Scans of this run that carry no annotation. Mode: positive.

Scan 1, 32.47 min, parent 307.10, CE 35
{"mz": [126.93,144.86,162.94,177.03,186.97,205.00,265.71,269.66,271.00,289.04], "rel": [0.48,0.19,0.22,0.23,0.30,0.87,0.19,0.10,0.32,1.00]}

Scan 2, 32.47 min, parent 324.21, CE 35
{"mz": [212.03,268.13], "rel": [0.03,1.00]}

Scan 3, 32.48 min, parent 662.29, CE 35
{"mz": [222.05,384.16,500.35,516.25,530.23,605.55], "rel": [0.05,0.32,0.01,0.34,1.00,0.01]}

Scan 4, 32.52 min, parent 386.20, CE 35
{"mz": [144.90,162.82,206.63,216.75,236.33,236.94,258.90,276.79,294.84,368.67], "rel": [0.05,0.11,0.04,0.04,0.04,0.20,0.26,0.10,1.00,0.21]}

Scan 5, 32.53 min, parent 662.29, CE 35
{"mz": [222.14,384.17,516.23,530.25,594.93,604.11], "rel": [0.07,0.48,0.31,1.00,0.02,0.01]}

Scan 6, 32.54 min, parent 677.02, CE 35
{"mz": [408.34,496.30,513.48,515.16,523.43,560.24,641.01,651.48,659.64,667.23], "rel": [0.19,0.17,0.27,1.00,0.18,0.16,0.33,0.17,0.26,0.37]}

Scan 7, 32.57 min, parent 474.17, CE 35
{"mz": [327.12,345.06,428.14,430.28,456.10], "rel": [1.00,0.22,0.02,0.01,0.16]}

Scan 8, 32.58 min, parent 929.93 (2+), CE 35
{"mz": [742.64,807.13,816.11,847.42,848.15,856.32,912.42,1041.42,1170.51,1298.49], "rel": [0.37,0.36,1.00,0.32,0.39,0.27,0.40,0.46,0.54,0.35]}

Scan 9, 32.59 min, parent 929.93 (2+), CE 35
{"mz": [742.59,799.38,807.06,816.02,847.57,856.55,912.45,1041.36,1170.56,1298.49], "rel": [0.35,0.18,0.30,1.00,0.45,0.45,0.28,0.52,0.56,0.32]}

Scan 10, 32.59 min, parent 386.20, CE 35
{"mz": [144.94,162.94,206.49,236.88,240.88,258.95,276.89,294.87,368.15,368.85], "rel": [0.04,0.10,0.03,0.33,0.05,0.31,0.09,1.00,0.05,0.22]}

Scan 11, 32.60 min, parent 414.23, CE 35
{"mz": [179.07,258.76,268.01,294.74,301.29,332.67,369.07,385.29,395.92,396.84], "rel": [0.26,0.26,0.26,0.74,0.18,0.67,1.00,0.20,0.81,0.18]}

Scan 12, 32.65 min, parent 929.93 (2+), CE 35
{"mz": [742.77,798.08,815.93,842.59,847.65,856.56,912.27,1041.54,1170.49,1298.50], "rel": [0.41,0.32,1.00,0.37,0.57,0.56,0.44,0.42,0.51,0.40]}

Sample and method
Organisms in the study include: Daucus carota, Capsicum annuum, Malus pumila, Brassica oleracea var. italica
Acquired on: LTQ-FT (Thermo Fisher Scientific)
This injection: isolate: KDRI2022_SE62_KP014; organism: Cucurbita maxima; tissue: fruit
Data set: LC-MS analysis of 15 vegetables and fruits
